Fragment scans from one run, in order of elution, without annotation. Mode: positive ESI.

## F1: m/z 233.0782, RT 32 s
84.9588 691
105.0340 181
113.9660 110
134.9487 103
160.9894 80
162.0111 160
162.9676 75
162.9929 89
163.0309 261
174.9938 115
179.0057 190
197.0125 261
210.9810 80
233.0803 999

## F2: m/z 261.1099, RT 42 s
112.0299 82
129.0617 93
145.0788 88
149.0129 126
159.9680 68
174.0286 79
174.9844 73
180.0927 97
197.0187 99
206.0397 75
216.9852 79
221.9722 77
245.9729 79
261.1070 999

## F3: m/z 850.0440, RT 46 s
167.9390 68
227.9247 97
228.9117 75
232.9249 67
245.9327 189
246.9157 61
254.9659 72
501.3605 54
650.4283 58
675.9979 78
806.8961 67
807.9999 999
809.0048 139
850.0410 150

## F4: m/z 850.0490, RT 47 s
124.9891 75
148.9791 62
165.9495 62
183.9519 77
212.9149 102
216.9589 70
227.9232 65
236.9601 94
411.9454 80
675.9967 190
807.9465 142
808.0001 999
808.9904 256
850.0476 247

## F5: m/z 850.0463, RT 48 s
212.9152 71
215.9667 92
228.9099 107
245.9391 150
247.0072 91
250.9128 67
444.3896 58
451.9474 59
583.9609 59
675.9777 125
693.9987 67
807.9975 999
809.0047 225
850.0499 208

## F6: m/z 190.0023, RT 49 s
84.9599 999
95.0842 119
105.0327 102
106.9908 116
134.9667 111
140.0380 116
146.0611 119
146.1432 127
150.0119 102
155.1048 180
161.0107 125
163.0240 102
167.0103 127
179.0209 97

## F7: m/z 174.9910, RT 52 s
78.9968 136
84.9592 999
100.9929 424
113.0578 282
116.9749 161
119.0022 161
128.9853 151
141.0911 202
146.9906 151
149.0140 187
151.9386 156
158.0099 161
165.0029 177
167.0152 146

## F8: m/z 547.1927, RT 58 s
124.9921 80
160.9828 65
161.0390 69
205.0233 77
221.9546 67
233.0776 157
336.9392 61
337.1059 999
338.1169 224
410.3505 132
431.8922 61
447.8254 86
449.2851 69
478.9208 86

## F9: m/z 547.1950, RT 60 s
113.9535 62
123.0133 61
224.9108 123
233.0712 276
278.9804 80
291.0477 55
337.1051 999
338.1107 78
344.8156 51
354.7090 51
355.9363 53
412.9489 70
503.1038 67
531.4713 87

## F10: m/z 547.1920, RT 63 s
95.0110 61
160.9867 77
200.9768 46
233.0803 257
235.0536 86
241.9319 97
302.9845 81
336.8913 46
337.0544 58
337.1049 999
338.1077 377
388.8529 71
428.9911 74
480.0954 51

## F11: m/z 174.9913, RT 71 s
82.9422 158
84.9600 999
93.0695 228
95.9798 232
105.0331 297
112.0826 109
119.0000 242
131.0052 129
139.0293 297
146.9938 490
147.0481 232
152.9523 237
155.0327 208
165.0044 139

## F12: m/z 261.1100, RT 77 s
128.9925 216
130.9397 130
135.0821 134
136.9525 164
142.9570 173
154.9952 156
161.1299 151
171.0367 173
172.9552 143
176.9941 221
179.0012 164
191.0602 130
216.0470 221
261.1093 999

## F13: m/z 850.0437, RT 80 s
155.9812 50
227.9281 219
233.0770 86
234.9676 48
245.9366 167
246.9247 51
289.9457 61
317.9318 48
319.9305 62
563.9611 62
675.9839 113
807.9955 999
809.0077 70
850.0473 97

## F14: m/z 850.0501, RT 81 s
155.9846 50
173.9901 61
225.9263 58
227.9279 69
230.9227 63
243.9408 52
299.9313 74
543.9550 75
675.9777 100
807.9260 60
807.9985 999
808.9523 50
809.0109 134
845.3098 49

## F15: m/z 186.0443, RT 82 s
84.9593 999
109.0285 75
114.9567 75
116.9460 82
118.9432 82
122.9057 95
126.9677 63
133.0170 92
135.9390 87
143.9591 102
144.0025 78
146.9643 99
159.9745 73
179.9837 65

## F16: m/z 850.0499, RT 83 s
175.9881 95
212.9167 60
225.9275 50
227.9204 71
228.9112 109
245.9404 115
299.9294 94
543.9634 121
563.9709 79
632.7922 55
694.0073 52
807.9988 999
808.9999 168
850.0492 80

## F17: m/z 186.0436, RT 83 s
84.9588 999
90.9463 101
97.9698 245
119.9777 128
120.9421 101
120.9867 95
125.9848 486
128.9526 188
141.0212 110
141.9580 268
143.9720 140
159.9675 113
163.1144 113
179.9845 116

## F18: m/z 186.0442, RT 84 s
84.9589 999
85.0661 138
97.9690 215
99.9640 142
101.9650 155
102.9712 181
113.9624 146
119.0093 151
126.0593 172
126.0898 121
133.9725 155
141.9555 323
142.9672 125
167.1039 146

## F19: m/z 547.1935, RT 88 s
166.8934 67
174.9272 89
233.0787 182
272.0552 59
329.0163 59
337.1074 999
338.1020 103
339.0497 87
339.1237 67
396.8308 75
399.0730 69
409.4258 71
529.1686 55
545.0233 69

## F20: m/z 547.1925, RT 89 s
82.9762 65
133.0951 59
148.8966 62
181.0303 52
215.1125 49
233.0800 209
237.8063 82
300.9767 65
309.0709 65
315.8376 52
337.1032 999
338.1071 92
339.0495 52
356.9245 67

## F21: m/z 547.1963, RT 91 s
166.0234 81
192.0310 83
218.0821 83
226.9784 72
233.0831 176
323.0749 97
327.0021 90
337.1067 999
338.1058 293
340.2119 77
380.8752 79
384.9587 88
397.4803 86
462.5306 79

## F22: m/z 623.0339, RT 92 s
167.9405 327
226.9161 377
227.9252 883
245.9374 654
246.9196 358
248.9126 374
290.9279 525
333.9499 402
373.9690 327
395.9711 292
413.9865 342
415.9678 302
455.9769 311
623.0302 999

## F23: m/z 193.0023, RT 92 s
79.0579 146
84.9588 999
100.9907 400
107.0503 150
128.9883 158
135.0453 327
146.9948 146
148.9710 250
149.0131 158
165.0053 230
174.9897 603
176.0690 154
183.0225 150
184.9872 150

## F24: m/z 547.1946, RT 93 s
131.0076 50
214.9681 65
221.9143 84
228.9134 67
238.9993 72
285.0629 103
336.9887 98
337.1014 999
338.1069 225
374.3286 81
399.0654 69
427.0253 74
447.6940 69

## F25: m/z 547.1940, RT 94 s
111.0588 61
185.0417 68
206.9242 61
221.9629 81
233.0771 157
254.7686 68
318.9270 87
323.7903 57
335.0574 65
337.1051 999
338.1072 204
339.1096 109
386.9431 105
413.9106 57

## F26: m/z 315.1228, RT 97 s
105.0324 413
149.0594 999
150.0635 101

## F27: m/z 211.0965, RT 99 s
84.9623 147
86.0970 110
99.0005 73
105.0342 877
106.0348 78
125.9868 83
127.0007 170
146.1040 92
149.0584 999
162.0043 71
163.9445 76
164.9441 78
179.9743 115
193.9316 96

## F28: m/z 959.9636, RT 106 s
236.9590 226
263.8888 153
285.9967 165
333.9030 165
342.9317 149
350.8235 134
408.0456 153
425.4749 195
431.7329 165
565.9505 134
582.8275 130
789.9751 188
940.9684 153
957.9875 999

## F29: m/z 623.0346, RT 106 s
185.9508 518
185.9826 449
212.9142 550
227.9235 561
229.9221 989
243.9395 412
265.9460 374
269.9374 604
289.9465 508
393.9702 689
455.9896 518
475.9902 668
540.0161 406
623.0299 999

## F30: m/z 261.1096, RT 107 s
74.9766 146
95.0848 119
141.9573 123
142.9651 111
170.9485 119
174.9709 131
178.9772 127
194.9952 150
198.0039 127
202.0834 131
210.1591 131
245.1319 142
250.9454 131
261.1121 999

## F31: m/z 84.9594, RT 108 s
84.0465 151
84.0774 194
84.9595 999

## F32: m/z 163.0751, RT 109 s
77.0382 56
84.9593 999
100.9924 54
102.9712 91
105.0327 521
106.0368 81
120.9844 57
125.9858 100
128.9788 66
135.0419 69
136.9507 63
144.9994 60
146.9375 94
163.0729 729

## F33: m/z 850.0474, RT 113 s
185.9527 45
229.9166 42
245.9378 108
267.0550 42
299.9308 105
563.9713 55
635.9512 40
675.9825 99
790.9758 44
807.9182 47
807.9999 999
808.9919 103
810.0175 41
850.0515 109

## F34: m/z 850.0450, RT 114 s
212.9132 69
227.9231 80
229.9145 39
229.9624 39
245.9364 81
254.9712 39
329.9770 46
543.9803 67
675.9844 107
676.9883 40
808.0001 999
809.0032 163
810.0078 46
850.0538 89

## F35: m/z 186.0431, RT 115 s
84.9595 999
86.9558 81
102.9687 75
103.9738 86
116.9442 96
128.9475 111
131.9759 70
135.9419 88
143.9913 88
148.9438 81
148.9769 75
156.9936 113
168.0372 101
181.0137 83

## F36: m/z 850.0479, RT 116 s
227.9260 110
228.9125 107
245.9343 82
246.9215 64
248.9199 60
256.9715 96
267.0118 56
299.9277 71
317.9353 76
543.9568 60
675.9812 107
808.0020 999
809.0215 139
850.0598 133

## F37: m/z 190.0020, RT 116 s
76.9322 50
84.9598 999
99.0031 102
105.0327 84
125.9852 283
130.9480 46
131.9297 71
144.9552 59
145.0157 69
146.9976 103
162.0087 46
162.9687 100
163.0284 107
170.9623 69

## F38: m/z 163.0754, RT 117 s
77.0222 54
84.9594 950
89.9665 72
102.9693 100
105.0339 999
112.0227 55
115.9563 63
118.9443 136
126.9707 51
127.9764 54
139.0314 76
141.0086 51
144.9548 73
163.0783 555

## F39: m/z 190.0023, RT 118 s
84.9594 999
89.0426 158
100.9667 202
125.9881 481
130.9668 294
138.9910 187
143.9988 220
145.0176 301
145.9498 187
159.0284 176
162.9636 187
163.0215 162
167.0233 180
181.0331 173

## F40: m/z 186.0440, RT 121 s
84.9600 999
97.9689 345
100.9081 104
109.0673 152
114.9558 152
119.9724 148
120.9838 152
125.9858 417
144.9652 108
145.0179 160
155.0643 173
162.0100 189
166.9462 104
179.9756 120

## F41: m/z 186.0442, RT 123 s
84.9594 999
91.0528 104
97.9673 165
102.9698 113
105.0485 97
115.0547 91
123.0090 84
140.9853 86
141.9576 93
145.0129 93
146.9761 95
148.9710 177
163.0353 97
163.9439 111

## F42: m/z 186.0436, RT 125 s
84.9590 999
102.9685 121
116.9506 127
124.0199 104
125.9843 86
127.0002 112
131.9742 106
139.1093 104
142.0360 78
155.9816 93
162.0053 168
163.0286 265
164.0349 84
166.0531 95

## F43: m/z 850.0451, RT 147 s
232.9226 114
233.0806 100
245.9339 281
246.9202 83
248.9170 160
319.9474 97
358.9376 77
398.8956 83
431.9482 83
635.9677 78
675.9746 101
808.0052 999
808.9997 182
850.0418 125

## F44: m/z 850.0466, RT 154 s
212.9127 161
227.9314 81
228.9107 187
244.0923 86
245.9374 94
246.9176 136
267.9940 80
358.4332 161
543.9555 161
675.9781 101
676.9927 101
807.9975 999
809.0250 224
850.0460 235

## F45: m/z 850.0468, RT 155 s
175.9883 167
197.0130 85
227.9295 116
245.9362 118
246.9220 90
247.9308 102
297.9268 74
319.9377 152
483.5109 63
675.9846 62
807.9973 999
808.9985 183
810.0127 85
850.0397 93

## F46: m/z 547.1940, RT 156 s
115.9628 202
133.9687 135
186.9511 54
229.9160 66
233.0844 97
233.9021 57
247.9311 56
256.9688 77
268.0564 67
321.9230 56
337.0697 100
337.1056 999
338.1087 179
507.4907 84

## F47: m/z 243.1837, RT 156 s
81.0682 247
102.0907 414
105.0333 182
123.1168 144
124.1184 115
141.9603 185
142.9589 141
145.0501 106
193.1360 999
202.1060 361
215.1564 405
224.1479 112
230.8819 115
243.1845 823

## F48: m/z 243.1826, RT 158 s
97.9698 74
102.0916 999
103.0941 67
105.0371 114
123.1168 394
128.1043 73
129.9471 71
141.9606 70
143.0020 63
159.9693 108
179.0026 66
193.1400 181
200.9169 58
243.1829 718

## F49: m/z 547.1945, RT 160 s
112.9875 35
115.9559 70
133.9690 70
175.9905 40
179.0091 40
205.0379 35
233.0790 139
337.1062 999
338.1062 112
375.0771 40
427.9121 39
498.4940 85
520.0018 42
526.4949 71

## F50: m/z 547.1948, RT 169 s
93.0115 57
104.1423 84
115.9615 82
233.0804 236
247.9350 141
248.9159 74
330.9568 63
337.1079 999
338.1064 196
383.1299 60
498.5107 117
507.4936 176
508.5152 78
527.3696 68

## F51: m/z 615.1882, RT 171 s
301.0728 104
337.1049 999
338.1094 176

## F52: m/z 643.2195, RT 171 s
108.0451 131
149.0622 86
156.0121 123
204.0453 132
279.0917 160
301.0740 121
317.0357 190
335.0449 118
365.1392 999
366.1393 375
368.9890 98
371.0691 106
611.0917 124
613.1317 117

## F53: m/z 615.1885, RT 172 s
301.0746 120
337.1068 999
338.1073 244
613.3346 45

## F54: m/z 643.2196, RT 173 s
140.9136 87
149.0553 169
238.9957 102
240.9985 83
280.9281 81
286.0652 87
301.0747 98
302.0896 79
340.9302 89
361.0552 77
365.1370 999
366.1390 350
374.8346 81
515.5718 85

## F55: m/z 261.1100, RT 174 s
99.9876 78
101.0604 82
127.1029 78
131.0022 78
137.0596 80
137.0959 118
170.0075 78
179.0219 84
187.1130 69
199.8760 69
201.1172 72
215.0191 80
238.8770 72
261.1095 999

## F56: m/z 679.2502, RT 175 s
149.0641 63
192.8536 55
197.9277 66
312.9522 68
337.1050 806
338.1115 197
365.1357 999
366.1346 49
377.0427 72
391.9440 51
406.9343 70
551.1766 50
580.0994 52
637.5448 62

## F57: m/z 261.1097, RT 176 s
91.0531 124
132.0881 151
146.0466 155
158.0484 124
171.0601 159
173.0742 139
192.9554 132
197.0161 124
205.0386 143
210.0634 178
215.1880 155
219.0975 147
249.9067 116
261.1087 999

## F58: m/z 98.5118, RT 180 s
76.0178 143
87.0031 999
92.9006 143
94.0323 131
96.0094 373
97.0105 122

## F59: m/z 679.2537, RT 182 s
105.0257 71
229.0779 64
244.1210 67
287.0686 65
306.8785 73
321.2134 79
337.1061 723
338.1008 102
365.1364 999
365.2033 73
366.1421 236
452.8805 74
505.7133 68
546.2573 117

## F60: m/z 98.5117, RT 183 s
77.9971 168
82.9972 117
85.0217 209
87.0038 999
96.0086 326
97.0114 135

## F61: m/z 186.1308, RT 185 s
84.9605 873
96.0521 183
105.0311 218
117.9864 148
122.0137 148
125.0996 297
127.0395 244
129.0134 148
134.0166 153
149.0988 157
150.9726 275
163.0249 236
163.1163 999
186.1269 201

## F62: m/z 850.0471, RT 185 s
164.9576 56
165.9434 51
227.9250 102
229.9196 47
245.9361 44
248.9167 105
250.9155 47
319.9362 44
655.9733 89
675.9823 70
676.8970 44
808.0006 999
808.9978 79
850.0405 93

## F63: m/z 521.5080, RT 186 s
133.9759 181
196.9461 168
203.0147 164
234.9483 172
240.9784 177
247.0859 357
247.9284 181
342.9938 164
351.0811 164
442.4857 280
451.4897 999
451.9285 228
498.4955 383
507.5060 357

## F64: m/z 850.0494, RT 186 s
167.9391 84
227.9248 58
246.9215 96
319.9291 68
471.9598 49
543.9602 49
563.9650 112
655.9739 59
675.9819 112
807.9380 112
807.9999 999
808.9996 245
809.9946 46
850.0386 105

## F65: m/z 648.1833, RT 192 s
333.0632 971
334.0638 197
335.0621 189
336.0573 32
337.1051 999
338.1084 240
339.1159 45

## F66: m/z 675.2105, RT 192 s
163.0771 40
175.0622 44
241.9678 40
243.0537 45
247.0189 39
333.0656 406
334.0630 46
365.1373 999
366.1411 299
367.0418 54
367.1327 38
512.9975 53
516.9950 37
580.5402 39

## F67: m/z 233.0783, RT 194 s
77.0390 63
95.0851 72
101.0586 129
105.0348 66
113.9836 84
121.0641 74
162.8554 77
174.0104 77
183.0302 66
197.0132 63
209.0986 70
215.0145 95
218.0679 68
233.0763 999

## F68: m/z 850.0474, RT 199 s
227.9302 102
234.9638 72
246.9208 114
247.9344 78
249.9031 74
256.9654 114
319.9308 82
471.9607 75
500.1022 76
675.9673 129
807.9983 999
808.9954 123
809.0318 133
850.0520 186

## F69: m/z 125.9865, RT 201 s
83.0061 110
84.9591 999
87.0013 127
108.0441 165
111.9965 93
113.9393 120

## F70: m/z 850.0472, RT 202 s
212.9169 78
225.9372 70
232.9199 99
243.9404 151
245.9388 110
248.9092 81
319.9159 66
339.9378 58
431.9601 70
451.9572 62
543.9551 121
675.9791 152
808.0015 999
809.0028 253

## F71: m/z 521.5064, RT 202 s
164.9572 196
179.0003 239
395.4879 329
395.9794 180
425.1829 192
442.4897 470
442.9877 313
451.4944 501
463.5123 196
507.4984 999
508.0088 698
508.5040 235
509.4771 204
510.0098 219

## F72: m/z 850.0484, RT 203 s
155.9800 59
210.9198 69
227.9252 123
232.9201 49
233.9781 54
245.9355 84
248.9211 52
268.9236 53
299.9290 65
451.9679 103
563.9654 52
675.9852 80
807.9999 999
809.0084 168

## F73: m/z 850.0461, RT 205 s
212.9145 55
227.9236 63
228.9049 48
236.9634 105
246.9204 92
299.9219 118
543.9664 81
635.9573 49
675.9685 67
676.0083 69
808.0040 999
809.0040 188
810.0113 88
850.0343 60

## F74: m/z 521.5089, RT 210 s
299.9375 299
321.9293 487
395.0265 235
395.4776 278
397.9023 213
442.4876 969
451.4944 999
453.9803 252
498.4886 636
498.9949 427
507.4943 448
507.9942 265
509.0146 239
517.0043 196

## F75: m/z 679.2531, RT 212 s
105.0333 80
168.8773 64
285.0668 71
308.7553 72
328.9118 101
337.1036 594
338.1062 101
356.9462 69
365.1359 999
366.1274 107
505.1125 72
537.6541 74
558.0195 69
574.4954 90

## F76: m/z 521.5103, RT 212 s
105.0371 200
297.9355 209
302.0279 226
311.0545 204
337.1022 434
392.0324 274
395.4860 434
442.3600 200
442.9869 217
451.4825 530
457.0950 295
498.4988 999
507.5045 482
508.0037 261

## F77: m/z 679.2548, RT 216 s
150.9881 67
180.0032 91
266.9609 61
291.0076 71
326.8788 74
337.1067 779
338.1085 223
345.0305 77
361.0312 63
363.0815 74
365.1390 999
366.1456 244
367.1466 67
441.0852 64

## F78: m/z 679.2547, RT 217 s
179.0001 109
229.9192 72
263.1064 77
285.0486 73
307.0130 66
337.1104 408
354.0201 70
365.0975 104
365.1358 999
366.1368 303
389.8565 85
510.4045 80
556.6829 73
656.2103 92

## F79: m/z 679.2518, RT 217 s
266.9530 74
267.0577 102
270.8985 69
272.9486 69
337.1052 632
338.1038 176
349.9734 83
356.0312 65
364.9669 78
365.1363 999
366.1392 224
438.9003 71
560.8611 69
583.7453 67

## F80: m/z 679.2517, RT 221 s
249.0458 69
283.0544 66
303.0260 64
337.1036 434
338.1085 183
351.0387 64
365.1390 999
365.1898 85
366.1438 277
367.1418 161
480.0928 66
491.5764 74
561.1527 74
641.4013 83

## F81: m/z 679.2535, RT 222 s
139.0055 59
196.9825 61
197.0154 83
240.9607 64
267.0507 67
286.9995 89
337.1058 213
338.1140 74
365.0923 58
365.1396 999
366.1356 267
440.5349 56
599.9422 58
607.5009 68

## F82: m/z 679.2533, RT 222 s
137.0574 129
197.0175 135
259.0862 115
262.0150 135
309.0186 118
337.0997 487
338.0977 127
338.2062 152
365.1353 999
366.1374 402
367.1356 180
468.5347 141
545.0403 124
602.9791 118

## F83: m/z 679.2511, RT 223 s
80.0556 57
160.9967 44
163.0719 69
192.9979 44
259.9838 44
337.0592 64
337.1036 370
338.1085 96
339.1237 44
365.0946 60
365.1359 999
366.1422 123
497.5739 57
603.7750 47

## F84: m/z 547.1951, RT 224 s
115.9583 104
178.9968 115
233.0756 385
293.9942 122
295.0492 81
310.9769 79
337.1058 999
338.1100 611
365.1343 106
414.9913 72
442.9974 75
498.4764 121
507.4951 111
513.5076 98

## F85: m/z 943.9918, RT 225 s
162.9989 192
191.1533 154
332.8927 213
384.0673 154
400.1375 154
426.9959 145
432.9335 166
510.9958 166
562.9945 158
740.9052 179
796.7344 141
922.9742 179
940.9673 154
943.9839 999

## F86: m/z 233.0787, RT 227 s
84.9593 175
95.0862 42
105.0312 59
115.0556 63
151.0314 97
160.9867 59
166.0285 40
179.1011 50
191.0359 64
197.0122 112
197.0414 101
207.1017 40
209.0639 105
233.0818 999

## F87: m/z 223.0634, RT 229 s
105.0322 377
125.0966 160
160.9903 205
161.1263 171
176.9797 160
184.1299 171
189.0196 201
191.0033 663
191.9983 231
193.0079 198
207.0379 999
209.0123 485
210.0107 198
223.0647 302

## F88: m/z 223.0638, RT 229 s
110.9272 147
137.0109 236
151.0212 207
160.9908 188
191.0012 999
192.0114 105
193.9940 236
196.1691 115
197.9695 134
199.9915 128
207.0304 664
208.0319 147
209.0167 559
223.0653 594

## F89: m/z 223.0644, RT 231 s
96.9860 439
97.0668 417
105.0301 373
119.0877 417
135.1201 351
141.9612 362
149.0130 593
181.0532 351
184.9483 395
198.9593 472
204.1492 439
207.0319 768
209.0087 724
223.0623 999

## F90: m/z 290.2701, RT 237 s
85.1013 93
118.0845 93
121.0986 143
156.8609 90
169.0815 83
232.0749 146
242.2454 266
243.1340 236
266.9883 216
272.1877 93
273.1384 110
282.1039 93
283.0242 113
290.2733 999

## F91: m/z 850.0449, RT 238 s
175.0029 64
185.9493 98
236.9616 66
245.9390 69
289.0121 62
334.0119 64
442.9609 62
451.9634 70
496.1227 67
655.9772 151
675.9810 114
808.0042 999
809.0001 253
810.0637 66

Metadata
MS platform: maXis
Study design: Longitudinal fecal metabolomics of human infant stool samples collected at about months of age. The design is observational, with sample groups such as delivery mode (C-section or vaginal) and recent antibiotic use.
Sample: run type: blank
Data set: CMI - UVA Fecal Metabolomics Longitudinal Dataset
Accession: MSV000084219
